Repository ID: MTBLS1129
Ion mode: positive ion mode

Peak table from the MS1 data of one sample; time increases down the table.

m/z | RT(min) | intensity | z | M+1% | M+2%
323.093 | 0.31 | 1.0e4 | - | - | -
182.963 | 0.31 | 1.0e4 | - | - | -
200.975 | 0.31 | 8.4e3 | - | - | -
168.565 | 0.31 | 8.3e3 | - | - | -
216.950 | 0.31 | 7.9e3 | - | - | -
245.234 | 0.31 | 7.4e3 | - | - | -
159.560 | 0.31 | 6.1e3 | - | - | -
73.531 | 0.31 | 5.6e3 | - | - | -
195.993 | 0.31 | 5.0e3 | - | - | -
282.064 | 0.31 | 4.6e3 | - | - | -
521.074 | 0.32 | 2.6e4 | - | - | -
169.093 | 0.32 | 2.3e4 | - | - | -
188.175 | 0.32 | 1.7e4 | - | - | -
321.033 | 0.32 | 1.5e4 | - | - | -
390.026 | 0.32 | 4.6e3 | - | - | -
420.971 | 0.33 | 3.5e4 | - | - | -
475.078 | 0.33 | 3.0e4 | - | - | -
320.869 | 0.33 | 3.0e4 | - | - | -
494.982 | 0.33 | 2.8e4 | - | - | -
375.141 | 0.33 | 2.1e4 | - | - | -
327.054 | 0.33 | 1.9e4 | - | - | -
304.895 | 0.33 | 1.8e4 | 1 | 20 | -
427.154 | 0.33 | 1.7e4 | - | - | -
189.160 | 0.33 | 1.7e4 | - | - | -
200.041 | 0.33 | 1.6e4 | - | - | -
436.944 | 0.33 | 1.4e4 | - | - | -
646.931 | 0.33 | 1.2e4 | - | - | -
540.971 | 0.33 | 1.1e4 | - | - | -
461.105 | 0.33 | 1.0e4 | - | - | -
479.005 | 0.33 | 8.5e3 | - | - | -
171.148 | 0.33 | 6.4e3 | - | - | -
653.285 | 0.33 | 4.6e3 | - | - | -
219.083 | 0.33 | 3.7e4 | - | - | -
510.788 | 0.33 | 3.6e4 | - | - | -
291.014 | 0.33 | 3.4e4 | - | - | -
394.877 | 0.33 | 3.2e4 | - | - | -
276.872 | 0.33 | 3.0e4 | - | - | -
242.926 | 0.33 | 3.0e4 | - | - | -
462.866 | 0.33 | 2.8e4 | - | - | -
387.008 | 0.33 | 2.7e4 | - | - | -
562.804 | 0.33 | 2.2e4 | - | - | -
306.987 | 0.33 | 2.1e4 | - | - | -
376.975 | 0.33 | 1.9e4 | - | - | -
546.827 | 0.33 | 1.8e4 | - | - | -
496.813 | 0.33 | 1.7e4 | - | - | -
442.964 | 0.33 | 1.6e4 | - | - | -
367.967 | 0.33 | 1.4e4 | - | - | -
124.922 | 0.33 | 1.4e4 | - | - | -
487.109 | 0.33 | 1.4e4 | - | - | -
260.899 | 0.33 | 1.1e4 | - | - | -
179.091 | 0.33 | 8.6e3 | - | - | -
326.887 | 0.33 | 8.4e3 | - | - | -
106.950 | 0.33 | 6.7e3 | - | - | -
587.901 | 0.33 | 6.0e3 | - | - | -
392.948 | 0.33 | 5.6e3 | - | - | -
293.012 | 0.33 | 4.4e3 | - | - | -
213.075 | 0.34 | 3.5e4 | - | - | -
402.982 | 0.34 | 2.0e4 | - | - | -
197.100 | 0.34 | 1.2e4 | - | - | -
539.815 | 0.34 | 6.1e3 | - | - | -
212.852 | 0.34 | 3.8e4 | - | - | -
196.877 | 0.34 | 3.6e4 | - | - | -
239.921 | 0.34 | 2.4e4 | - | - | -
203.933 | 0.34 | 8.3e3 | - | - | -
214.851 | 0.34 | 7.1e3 | - | - | -
291.976 | 0.34 | 7.1e3 | - | - | -
198.875 | 0.34 | 4.8e3 | - | - | -
180.903 | 0.35 | 1.4e4 | - | - | -
162.953 | 0.35 | 7.6e3 | - | - | -
192.122 | 0.35 | 6.5e3 | - | - | -
206.055 | 0.35 | 4.0e4 | - | - | -
189.134 | 0.35 | 2.9e4 | - | - | -
137.071 | 0.35 | 2.8e4 | - | - | -
358.186 | 0.35 | 1.9e4 | - | - | -
185.959 | 0.35 | 1.9e4 | - | - | -
169.985 | 0.35 | 1.7e4 | - | - | -
432.227 | 0.35 | 1.2e4 | - | - | -
321.893 | 0.35 | 1.0e4 | - | - | -
157.108 | 0.35 | 1.0e4 | - | - | -
305.918 | 0.35 | 1.0e4 | - | - | -
353.053 | 0.35 | 7.2e3 | - | - | -
441.851 | 0.35 | 7.2e3 | - | - | -
385.002 | 0.35 | 5.3e3 | - | - | -
425.879 | 0.35 | 5.1e3 | - | - | -
279.157 | 0.35 | 4.5e3 | - | - | -
147.076 | 0.36 | 1.6e4 | - | - | -
364.908 | 0.36 | 1.2e4 | - | - | -
241.032 | 0.36 | 1.2e4 | - | - | -
124.999 | 0.36 | 9.6e3 | - | - | -
435.987 | 0.36 | 7.8e3 | - | - | -
414.004 | 0.36 | 6.7e3 | - | - | -
430.009 | 0.36 | 6.1e3 | - | - | -
211.072 | 0.36 | 4.5e3 | - | - | -
84.043 | 0.36 | 3.4e4 | - | - | -
205.069 | 0.36 | 2.0e4 | - | - | -
489.119 | 0.36 | 1.8e4 | 1 | 14 | -
126.021 | 0.36 | 1.2e4 | - | - | -
283.020 | 0.36 | 1.1e4 | - | - | -
298.996 | 0.36 | 7.2e3 | - | - | -
511.099 | 0.36 | 6.9e3 | - | - | -
320.977 | 0.36 | 4.6e3 | - | - | -
359.923 | 0.36 | 4.6e3 | - | - | -
219.047 | 0.37 | 3.6e4 | - | - | -
746.219 | 0.37 | 1.9e4 | 1 | 22 | 11
276.157 | 0.37 | 1.0e4 | - | - | -
381.963 | 0.37 | 7.2e3 | - | - | -
261.104 | 0.37 | 6.8e3 | - | - | -
419.864 | 0.37 | 4.7e3 | - | - | -
235.021 | 0.37 | 4.4e3 | - | - | -
730.244 | 0.37 | 2.0e4 | 1 | 24 | 8
114.065 | 0.37 | 1.6e4 | - | - | -
158.128 | 0.37 | 1.4e4 | - | - | -
203.409 | 0.37 | 1.3e4 | - | - | -
129.064 | 0.37 | 6.2e3 | - | - | -
332.097 | 0.38 | 4.0e4 | - | - | -
381.082 | 0.38 | 3.3e4 | 1 | 12 | 15
274.093 | 0.38 | 3.1e4 | - | - | -
365.107 | 0.38 | 2.6e4 | - | - | -
287.246 | 0.38 | 2.0e4 | - | - | -
427.097 | 0.38 | 1.5e4 | - | - | -
138.054 | 0.38 | 1.4e4 | - | - | -
292.104 | 0.38 | 1.4e4 | - | - | -
370.054 | 0.38 | 1.1e4 | - | - | -
465.052 | 0.38 | 6.8e3 | - | - | -
386.029 | 0.38 | 5.5e3 | - | - | -
251.996 | 0.38 | 5.5e3 | - | - | -
310.115 | 0.38 | 5.4e3 | - | - | -
584.167 | 0.38 | 5.3e3 | 1 | 23 | -
568.190 | 0.38 | 4.8e3 | - | - | -
326.957 | 0.38 | 4.8e3 | - | - | -
354.078 | 0.38 | 4.4e3 | - | - | -
244.082 | 0.38 | 3.8e4 | - | - | -
228.978 | 0.38 | 1.6e4 | - | - | -
260.053 | 0.38 | 1.4e4 | - | - | -
264.118 | 0.38 | 9.4e3 | - | - | -
215.053 | 0.38 | 8.2e3 | - | - | -
317.193 | 0.38 | 7.8e3 | - | - | -
70.063 | 0.38 | 6.0e3 | - | - | -
705.193 | 0.38 | 5.6e3 | - | - | -
689.219 | 0.38 | 5.1e3 | - | - | -
351.073 | 0.38 | 5.0e3 | - | - | -
403.086 | 0.39 | 2.6e4 | 1 | 13 | -
517.266 | 0.39 | 2.0e4 | - | - | -
230.097 | 0.39 | 1.5e4 | 1 | 21 | -
188.127 | 0.39 | 1.2e4 | - | - | -
527.162 | 0.39 | 1.0e4 | - | - | -
409.017 | 0.39 | 9.2e3 | - | - | -
543.137 | 0.39 | 8.8e3 | - | - | -
431.046 | 0.39 | 8.4e3 | - | - | -
362.017 | 0.39 | 6.5e3 | - | - | -
314.084 | 0.39 | 6.5e3 | - | - | -
330.061 | 0.39 | 6.4e3 | - | - | -
273.048 | 0.39 | 5.9e3 | - | - | -
415.049 | 0.39 | 5.1e3 | - | - | -
194.047 | 0.40 | 1.9e4 | - | - | -
150.077 | 0.40 | 1.9e4 | - | - | -
146.026 | 0.40 | 1.7e4 | - | - | -
361.185 | 0.40 | 1.3e4 | - | - | -
136.061 | 0.40 | 1.2e4 | - | - | -
327.069 | 0.40 | 1.2e4 | - | - | -
186.110 | 0.40 | 1.1e4 | - | - | -
112.049 | 0.40 | 1.0e4 | - | - | -
167.118 | 0.40 | 8.6e3 | - | - | -
267.059 | 0.40 | 8.3e3 | - | - | -
139.086 | 0.40 | 6.1e3 | - | - | -
335.039 | 0.40 | 6.0e3 | - | - | -
346.041 | 0.40 | 5.7e3 | - | - | -
319.063 | 0.40 | 5.5e3 | - | - | -
324.059 | 0.40 | 5.4e3 | - | - | -
187.109 | 0.40 | 5.4e3 | - | - | -
177.548 | 0.40 | 4.9e3 | - | - | -
125.068 | 0.40 | 4.8e3 | - | - | -
173.093 | 0.40 | 4.5e3 | - | - | -
277.103 | 0.40 | 1.2e4 | - | - | -
189.125 | 0.40 | 9.4e3 | - | - | -
234.908 | 0.40 | 7.3e3 | - | - | -
332.886 | 0.40 | 6.2e3 | - | - | -
179.989 | 0.40 | 4.8e3 | - | - | -
193.930 | 0.41 | 1.0e4 | - | - | -
275.936 | 0.41 | 1.0e4 | - | - | -
204.380 | 0.41 | 6.2e3 | - | - | -
283.985 | 0.41 | 5.8e3 | - | - | -
176.121 | 0.42 | 1.1e4 | 1 | 9 | -
254.011 | 0.42 | 6.5e3 | - | - | -
147.112 | 0.42 | 7.4e3 | - | - | -
175.255 | 0.42 | 4.6e3 | - | - | -
223.962 | 0.42 | 4.4e3 | - | - | -
204.996 | 0.43 | 6.6e3 | - | - | -
136.931 | 0.43 | 3.1e4 | - | - | -
223.965 | 0.43 | 4.3e3 | - | - | -
161.979 | 0.44 | 1.1e4 | - | - | -
169.035 | 0.44 | 5.8e3 | - | - | -
192.008 | 0.45 | 4.4e3 | - | - | -
248.958 | 0.45 | 6.9e3 | - | - | -
179.991 | 0.46 | 4.9e3 | - | - | -
218.983 | 0.46 | 1.2e4 | - | - | -
195.968 | 0.47 | 2.2e4 | - | - | -
270.952 | 0.47 | 8.4e3 | - | - | -
172.975 | 0.48 | 4.5e3 | - | - | -
128.949 | 0.49 | 1.5e4 | - | - | -
110.008 | 0.51 | 1.8e4 | 1 | 16 | 21
128.018 | 0.51 | 1.0e4 | - | - | -
236.070 | 0.52 | 1.3e4 | - | - | -
159.968 | 0.52 | 5.5e3 | - | - | -
241.980 | 0.52 | 3.3e4 | - | - | -
316.055 | 0.52 | 3.0e4 | - | - | -
88.953 | 0.52 | 2.5e4 | - | - | -
141.000 | 0.52 | 1.8e4 | - | - | -
77.037 | 0.52 | 1.2e4 | - | - | -
280.095 | 0.52 | 8.8e3 | - | - | -
202.038 | 0.53 | 1.5e4 | - | - | -
210.020 | 0.53 | 1.1e4 | - | - | -
160.133 | 0.53 | 8.5e3 | - | - | -
268.060 | 0.54 | 2.1e4 | - | - | -
390.987 | 0.54 | 1.5e4 | 1 | 13 | -
181.008 | 0.54 | 8.9e3 | - | - | -
527.154 | 0.54 | 6.6e3 | - | - | -
207.984 | 0.54 | 6.6e3 | - | - | -
376.936 | 0.54 | 6.2e3 | - | - | -
329.029 | 0.54 | 6.0e3 | - | - | -
211.104 | 0.54 | 5.5e3 | - | - | -
267.059 | 0.54 | 3.9e4 | - | - | -
192.009 | 0.54 | 2.3e4 | - | - | -
259.022 | 0.54 | 1.5e4 | - | - | -
331.045 | 0.54 | 1.4e4 | - | - | -
189.124 | 0.54 | 1.3e4 | - | - | -
327.068 | 0.54 | 1.3e4 | - | - | -
186.113 | 0.54 | 1.3e4 | - | - | -
150.983 | 0.54 | 1.2e4 | - | - | -
361.183 | 0.54 | 1.0e4 | - | - | -
368.993 | 0.54 | 1.0e4 | - | - | -
96.009 | 0.54 | 9.7e3 | - | - | -
259.134 | 0.54 | 9.2e3 | - | - | -
177.548 | 0.54 | 8.8e3 | - | - | -
228.081 | 0.54 | 8.8e3 | - | - | -
209.055 | 0.54 | 7.5e3 | - | - | -
283.034 | 0.54 | 7.1e3 | - | - | -
375.010 | 0.54 | 6.0e3 | - | - | -
517.258 | 0.54 | 4.6e3 | 1 | 34 | -
112.050 | 0.55 | 1.9e4 | - | - | -
319.009 | 0.55 | 1.6e4 | - | - | -
262.130 | 0.55 | 9.6e3 | - | - | -
346.038 | 0.55 | 4.6e3 | - | - | -
110.012 | 0.55 | 3.3e4 | - | - | -
128.986 | 0.55 | 2.0e4 | - | - | -
203.044 | 0.55 | 1.5e4 | - | - | -
297.014 | 0.55 | 1.3e4 | - | - | -
324.058 | 0.55 | 9.5e3 | - | - | -
260.043 | 0.55 | 5.8e3 | - | - | -
304.957 | 0.55 | 5.2e3 | - | - | -
201.007 | 0.56 | 3.8e4 | - | - | -
237.027 | 0.56 | 3.2e4 | - | - | -
226.961 | 0.56 | 3.1e4 | - | - | -
152.003 | 0.56 | 3.0e4 | - | - | -
113.964 | 0.56 | 3.0e4 | 1 | 7 | -
110.976 | 0.56 | 2.6e4 | - | - | -
170.013 | 0.56 | 2.4e4 | 1 | 4 | -
136.024 | 0.56 | 1.9e4 | - | - | -
309.049 | 0.56 | 1.7e4 | - | - | -
252.988 | 0.56 | 9.8e3 | - | - | -
232.116 | 0.56 | 8.8e3 | - | - | -
154.035 | 0.56 | 8.7e3 | - | - | -
173.011 | 0.56 | 8.5e3 | - | - | -
315.026 | 0.56 | 5.9e3 | - | - | -
316.990 | 0.56 | 5.2e3 | - | - | -
188.023 | 0.56 | 2.2e4 | - | - | -
145.050 | 0.56 | 8.4e3 | - | - | -
204.380 | 0.56 | 5.7e3 | - | - | -
393.004 | 0.56 | 5.7e3 | - | - | -
346.997 | 0.57 | 1.5e4 | - | - | -
285.981 | 0.57 | 7.5e3 | - | - | -
337.056 | 0.57 | 7.5e3 | - | - | -
302.971 | 0.57 | 6.5e3 | - | - | -
96.045 | 0.57 | 5.9e3 | - | - | -
265.023 | 0.58 | 3.5e4 | - | - | -
249.046 | 0.58 | 5.4e3 | - | - | -
87.026 | 0.58 | 5.1e3 | - | - | -
324.043 | 0.59 | 2.8e4 | 1 | 11 | 5
272.970 | 0.59 | 3.1e4 | - | - | -
401.061 | 0.59 | 9.1e3 | - | - | -
300.007 | 0.59 | 6.3e3 | - | - | -
206.021 | 0.59 | 6.0e3 | - | - | -
216.020 | 0.59 | 5.4e3 | - | - | -
137.898 | 0.60 | 4.0e4 | - | - | -
357.037 | 0.60 | 3.8e4 | 1 | 21 | 5
311.031 | 0.60 | 3.2e4 | 1 | 11 | -
409.001 | 0.60 | 3.1e4 | 1 | 12 | 5
193.003 | 0.60 | 2.9e4 | - | - | -
374.026 | 0.60 | 2.8e4 | - | - | -
205.022 | 0.60 | 2.7e4 | 1 | 21 | 15
156.020 | 0.60 | 1.7e4 | 2 | 14 | -
295.064 | 0.60 | 1.4e4 | - | - | -
120.020 | 0.60 | 1.1e4 | - | - | -
236.970 | 0.60 | 1.0e4 | - | - | -
138.671 | 0.60 | 8.1e3 | - | - | -
292.000 | 0.60 | 8.0e3 | - | - | -
288.028 | 0.60 | 7.6e3 | - | - | -
341.059 | 0.60 | 7.3e3 | 1 | 35 | 18
94.040 | 0.60 | 6.7e3 | - | - | -
327.003 | 0.60 | 6.2e3 | - | - | -
88.000 | 0.60 | 5.1e3 | - | - | -
375.025 | 0.60 | 4.4e3 | - | - | -
208.978 | 0.60 | 4.3e3 | - | - | -
237.989 | 0.60 | 2.0e4 | - | - | -
160.030 | 0.60 | 8.8e3 | - | - | -
117.520 | 0.61 | 9.5e3 | - | - | -
108.514 | 0.61 | 8.3e3 | - | - | -
166.073 | 0.62 | 1.7e4 | - | - | -
139.987 | 0.62 | 4.4e3 | - | - | -
128.951 | 0.63 | 1.8e4 | - | - | -
229.152 | 0.63 | 5.9e3 | - | - | -
258.946 | 0.63 | 5.7e3 | - | - | -
110.008 | 0.64 | 1.9e4 | - | - | -
298.040 | 0.64 | 5.3e3 | - | - | -
154.991 | 0.64 | 5.2e3 | - | - | -
281.020 | 0.67 | 6.7e3 | - | - | -
253.985 | 0.67 | 4.8e3 | - | - | -
470.998 | 0.67 | 4.7e3 | - | - | -
306.975 | 0.67 | 4.4e3 | - | - | -
252.968 | 0.67 | 4.4e3 | - | - | -
288.962 | 0.68 | 1.5e4 | - | - | -
221.014 | 0.68 | 1.0e4 | 1 | 19 | -
361.031 | 0.68 | 9.6e3 | 1 | 17 | -
255.006 | 0.68 | 9.6e3 | 2 | 20 | -
278.020 | 0.68 | 9.2e3 | - | - | -
269.529 | 0.68 | 9.0e3 | - | - | -
125.517 | 0.68 | 8.5e3 | - | - | -
338.043 | 0.68 | 8.3e3 | - | - | -
293.019 | 0.68 | 7.5e3 | - | - | -
472.064 | 0.68 | 7.3e3 | - | - | -
135.029 | 0.68 | 6.6e3 | - | - | -
116.511 | 0.68 | 5.6e3 | - | - | -
389.028 | 0.68 | 5.2e3 | 1 | 26 | -
358.996 | 0.68 | 5.0e3 | - | - | -
327.043 | 0.68 | 4.5e3 | 1 | 20 | 29
320.031 | 0.68 | 3.2e4 | 1 | 11 | -
343.021 | 0.68 | 3.2e4 | - | - | -
172.016 | 0.68 | 2.0e4 | 2 | 12 | -
232.013 | 0.68 | 1.7e4 | - | - | -
510.008 | 0.68 | 1.4e4 | 1 | 19 | -
153.330 | 0.68 | 1.3e4 | - | - | -
250.025 | 0.68 | 1.3e4 | 1 | 9 | -
366.034 | 0.68 | 1.3e4 | 1 | 21 | -
273.041 | 0.68 | 1.1e4 | - | - | -
181.022 | 0.68 | 1.0e4 | - | - | -
297.040 | 0.68 | 8.9e3 | - | - | -
227.035 | 0.68 | 7.5e3 | - | - | -
449.073 | 0.68 | 7.5e3 | 1 | 30 | -
455.951 | 0.68 | 6.9e3 | 1 | 16 | -
418.001 | 0.68 | 6.8e3 | - | - | -
487.016 | 0.68 | 6.3e3 | - | - | -
209.022 | 0.68 | 6.2e3 | - | - | -
229.976 | 0.68 | 6.1e3 | - | - | -
296.031 | 0.68 | 5.9e3 | - | - | -
262.044 | 0.68 | 5.0e3 | - | - | -
258.031 | 0.68 | 5.0e3 | - | - | -
140.000 | 0.68 | 4.3e3 | - | - | -
510.012 | 0.69 | 1.3e4 | 1 | 20 | -
167.997 | 0.69 | 8.0e3 | - | - | -
84.044 | 0.69 | 7.5e3 | - | - | -
227.032 | 0.69 | 7.3e3 | - | - | -
198.025 | 0.69 | 4.9e3 | - | - | -
241.156 | 0.70 | 4.8e3 | - | - | -
249.152 | 0.72 | 7.4e3 | - | - | -
281.086 | 0.73 | 1.4e4 | - | - | -
167.013 | 0.75 | 4.8e3 | - | - | -
298.045 | 0.75 | 5.9e3 | - | - | -
203.035 | 0.75 | 4.9e3 | - | - | -
139.018 | 0.75 | 4.8e3 | - | - | -
165.047 | 0.75 | 4.7e3 | - | - | -
273.955 | 0.76 | 5.3e3 | - | - | -
154.991 | 0.76 | 5.3e3 | - | - | -
79.018 | 0.76 | 4.7e3 | - | - | -
236.070 | 0.78 | 1.5e4 | - | - | -
255.945 | 0.78 | 4.7e3 | 1 | 19 | -
206.048 | 0.79 | 3.0e4 | 1 | 8 | -
118.123 | 0.79 | 5.2e3 | - | - | -
380.996 | 0.80 | 1.0e4 | - | - | -
171.536 | 0.81 | 2.8e4 | - | - | -
180.540 | 0.81 | 5.3e3 | - | - | -
133.049 | 0.81 | 4.5e3 | - | - | -
346.018 | 0.81 | 1.3e4 | - | - | -
181.026 | 0.81 | 6.1e3 | - | - | -
313.051 | 0.82 | 2.1e4 | 1 | 21 | 17
162.530 | 0.82 | 2.0e4 | 2 | 13 | -
196.987 | 0.82 | 9.0e3 | - | - | -
412.982 | 0.82 | 5.4e3 | - | - | -
264.051 | 0.82 | 2.0e4 | 2 | 20 | -
330.034 | 0.82 | 1.2e4 | 1 | 21 | -
364.063 | 0.82 | 6.5e3 | - | - | -
203.007 | 0.83 | 1.6e4 | - | - | -
192.009 | 0.83 | 1.2e4 | - | - | -
261.057 | 0.83 | 1.2e4 | - | - | -
210.019 | 0.83 | 9.9e3 | - | - | -
347.038 | 0.83 | 9.7e3 | - | - | -
405.058 | 0.83 | 1.2e4 | 2 | 30 | -
625.064 | 0.84 | 4.4e3 | 1 | 27 | -
573.097 | 0.84 | 9.4e3 | 1 | 27 | 9
373.561 | 0.84 | 4.8e3 | 2 | 37 | -
151.022 | 0.84 | 4.8e3 | - | - | -
